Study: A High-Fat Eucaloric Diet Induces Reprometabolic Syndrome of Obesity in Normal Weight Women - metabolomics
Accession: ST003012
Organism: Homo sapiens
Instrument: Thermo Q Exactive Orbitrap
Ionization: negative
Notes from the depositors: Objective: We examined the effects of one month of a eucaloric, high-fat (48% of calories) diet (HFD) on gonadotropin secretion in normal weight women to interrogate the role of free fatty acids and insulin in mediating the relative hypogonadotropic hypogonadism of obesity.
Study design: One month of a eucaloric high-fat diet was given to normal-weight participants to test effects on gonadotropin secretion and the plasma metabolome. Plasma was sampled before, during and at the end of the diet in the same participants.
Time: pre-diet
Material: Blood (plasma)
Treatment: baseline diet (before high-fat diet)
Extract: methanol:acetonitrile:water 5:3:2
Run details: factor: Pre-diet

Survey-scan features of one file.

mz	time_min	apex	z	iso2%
131.035	2.12	7.4e5	-	-
146.071	2.12	5.6e5	-	-
222.077	2.12	5.3e5	-	-
161.082	2.12	5.2e5	-	-
198.078	2.12	4.2e5	-	-
162.066	2.12	4.1e5	-	-
431.185	2.13	2.4e6	1	3
445.200	2.13	1.8e6	1	-
193.123	2.13	4.2e5	-	-
227.165	2.13	1.0e6	1	-
365.164	2.15	6.0e6	1	9
383.175	2.15	1.5e6	1	-
169.123	2.15	1.1e6	1	-
446.171	2.15	9.5e5	-	-
473.218	2.15	5.1e5	1	-
459.203	2.15	4.0e5	1	-
194.082	2.16	6.0e5	-	-
157.122	2.16	1.0e7	1	-
122.035	2.18	7.9e5	-	-
489.147	2.19	6.8e5	1	-
313.079	2.19	3.8e6	-	-
314.078	2.19	7.3e5	-	-
315.076	2.19	4.9e5	1	-
119.034	2.20	4.1e5	-	-
195.138	2.21	5.0e5	-	-
351.203	2.21	9.3e6	-	-
411.170	2.21	2.2e6	1	-
503.163	2.21	6.0e5	-	-
389.275	2.21	5.4e5	1	-
451.307	2.22	4.8e5	1	-
311.223	2.22	4.7e5	1	-
257.176	2.22	4.1e5	-	-
183.138	2.22	6.7e5	-	-
106.040	2.23	2.8e7	-	-
83.024	2.23	6.6e6	-	-
391.289	2.23	5.2e5	1	-
171.138	2.24	9.1e6	1	-
365.219	2.27	5.3e6	1	6
305.198	2.27	2.9e6	1	-
352.206	2.27	1.7e6	-	-
403.289	2.27	5.4e5	-	-
353.199	2.27	5.2e5	1	-
425.186	2.27	1.1e6	1	10
269.213	2.28	5.2e5	1	-
197.154	2.29	4.4e5	-	-
233.155	2.29	4.2e5	-	-
106.040	2.31	2.4e7	-	-
165.040	2.31	3.2e6	1	5
122.035	2.31	9.6e5	-	-
185.154	2.32	8.9e5	1	-
83.024	2.33	7.0e6	-	-
108.055	2.33	8.6e5	-	-
205.159	2.35	1.8e6	1	-
250.145	2.36	4.0e5	-	-
122.071	2.39	3.9e5	-	-
199.170	2.41	1.6e7	1	-
529.466	2.41	6.2e5	1	-
607.444	2.41	4.4e5	1	-
100.998	2.42	7.4e5	-	-
297.244	2.43	4.6e5	1	-
467.287	2.43	1.2e7	1	5
453.271	2.43	8.2e6	1	5
407.266	2.43	2.0e6	1	-
443.243	2.43	1.2e6	1	37
225.186	2.45	8.4e5	1	-
239.060	2.46	8.0e5	-	-
470.261	2.47	1.3e6	-	-
396.348	2.47	6.7e5	1	-
301.218	2.47	8.2e5	1	-
100.998	2.49	8.1e5	-	-
106.040	2.49	4.1e7	-	-
83.024	2.50	7.8e6	-	-
695.313	2.51	2.0e6	1	9
681.297	2.51	1.3e6	1	-
213.186	2.51	7.0e5	1	-
106.040	2.53	3.9e7	-	-
277.217	2.53	6.3e6	1	-
124.050	2.53	3.0e6	-	-
173.082	2.53	1.6e6	1	-
150.066	2.53	1.4e6	-	-
122.035	2.53	1.3e6	-	-
212.094	2.53	8.6e5	1	-
142.040	2.53	5.6e5	-	-
156.056	2.53	5.3e5	-	-
119.060	2.53	4.5e5	-	-
132.055	2.53	5.6e6	1	-
159.067	2.53	3.0e6	-	-
144.056	2.53	1.7e6	-	-
161.082	2.53	1.5e6	1	-
146.071	2.53	1.3e6	1	-
134.071	2.53	1.1e6	-	-
185.083	2.53	8.9e5	-	-
162.066	2.53	7.8e5	-	-
183.067	2.53	6.9e5	-	-
158.071	2.53	6.4e5	-	-
121.039	2.53	5.2e5	-	-
83.024	2.54	7.7e6	-	-
327.233	2.54	3.9e6	1	3
106.040	2.58	5.5e7	-	-
105.044	2.58	9.3e5	-	-
104.024	2.58	7.1e5	-	-
303.233	2.62	4.0e6	1	-
227.201	2.63	1.2e7	1	1
557.497	2.63	7.3e5	1	-
134.893	2.64	9.8e5	-	-
329.249	2.64	6.7e5	1	-
253.217	2.66	7.5e6	1	-
100.998	2.70	6.9e5	-	-
279.233	2.71	5.3e7	1	2
609.529	2.71	2.0e6	1	10
325.239	2.71	1.1e6	1	-
347.221	2.71	5.4e5	1	-
375.221	2.71	4.3e5	-	-
445.333	2.72	8.6e5	-	-
391.316	2.75	1.1e6	-	-
365.265	2.75	8.1e5	-	-
377.291	2.75	6.4e5	-	-
83.024	2.75	9.4e6	-	-
389.310	2.77	3.9e7	1	-
375.294	2.77	2.9e7	1	2
519.391	2.77	1.6e6	1	-
533.407	2.77	1.4e6	-	-
305.249	2.77	1.1e6	1	-
241.217	2.78	2.6e6	1	-
106.040	2.81	4.9e7	-	-
267.233	2.81	8.4e5	1	-
537.416	2.86	6.0e5	1	-
467.374	2.90	6.6e5	1	-
119.035	2.91	5.0e5	-	-
204.089	2.91	4.5e5	-	-
790.540	2.93	4.1e6	1	-
766.540	2.93	1.7e6	1	16
774.545	2.93	1.5e6	1	16
726.545	2.93	1.2e6	1	12
748.529	2.93	1.1e6	-	-
391.306	2.93	9.3e5	-	-
834.530	2.93	4.7e5	1	-
68.013	2.94	8.0e5	-	-
148.051	2.94	1.5e6	-	-
188.093	2.94	8.9e5	-	-
227.105	2.94	7.8e5	-	-
214.073	2.94	5.0e5	-	-
116.923	2.94	4.1e5	-	-
586.532	2.95	2.4e6	1	-
323.221	2.95	4.0e5	-	-
255.233	2.96	9.4e7	1	1
100.998	2.96	2.4e6	-	-
511.473	2.96	1.3e6	1	-
95.024	2.96	8.1e5	-	-
80.024	2.96	7.3e5	-	-
119.035	2.96	5.5e5	-	-
106.040	2.96	8.7e7	-	-
83.024	2.96	1.5e7	-	-
585.529	2.96	5.4e6	-	-
109.039	2.96	3.5e6	-	-
147.067	2.96	3.3e6	-	-
91.029	2.96	3.0e6	-	-
171.067	2.96	2.9e6	1	-
301.239	2.96	2.9e6	1	-
198.078	2.96	1.8e6	-	-
136.050	2.96	1.8e6	-	-
200.094	2.96	1.5e6	-	-
123.055	2.96	1.3e6	-	-
135.066	2.96	1.2e6	-	-
351.221	2.96	1.2e6	1	-
138.066	2.96	1.1e6	-	-
174.078	2.96	1.1e6	-	-
175.062	2.96	1.1e6	-	-
82.028	2.96	1.1e6	-	-
160.062	2.96	9.8e5	-	-
82.040	2.96	9.6e5	-	-
177.077	2.96	9.2e5	-	-
96.055	2.96	8.1e5	-	-
216.089	2.96	6.2e5	-	-
165.077	2.96	6.2e5	-	-
190.073	2.96	5.8e5	-	-
164.046	2.96	4.9e5	-	-
116.924	2.96	4.6e5	-	-
215.105	2.96	4.1e5	-	-
191.093	2.96	3.8e5	-	-
537.489	2.97	7.6e5	1	-
201.089	2.97	6.7e5	-	-
162.078	2.97	6.2e5	-	-
121.028	2.97	6.0e5	-	-
116.932	2.97	4.5e5	-	-
251.105	2.97	4.2e5	-	-
311.169	2.97	1.1e6	1	-
792.546	2.97	5.7e5	-	-
297.153	2.97	4.0e5	-	-
239.105	2.98	8.3e5	-	-
189.077	2.98	7.4e5	-	-
281.249	2.99	8.2e7	1	2
611.544	2.99	4.6e6	1	12
100.998	2.99	2.7e6	-	-
327.254	2.99	2.6e6	1	-
377.237	2.99	1.2e6	1	-
563.505	2.99	1.1e6	1	-
69.008	2.99	9.2e5	-	-
119.035	2.99	5.2e5	-	-
94.040	2.99	4.1e5	-	-
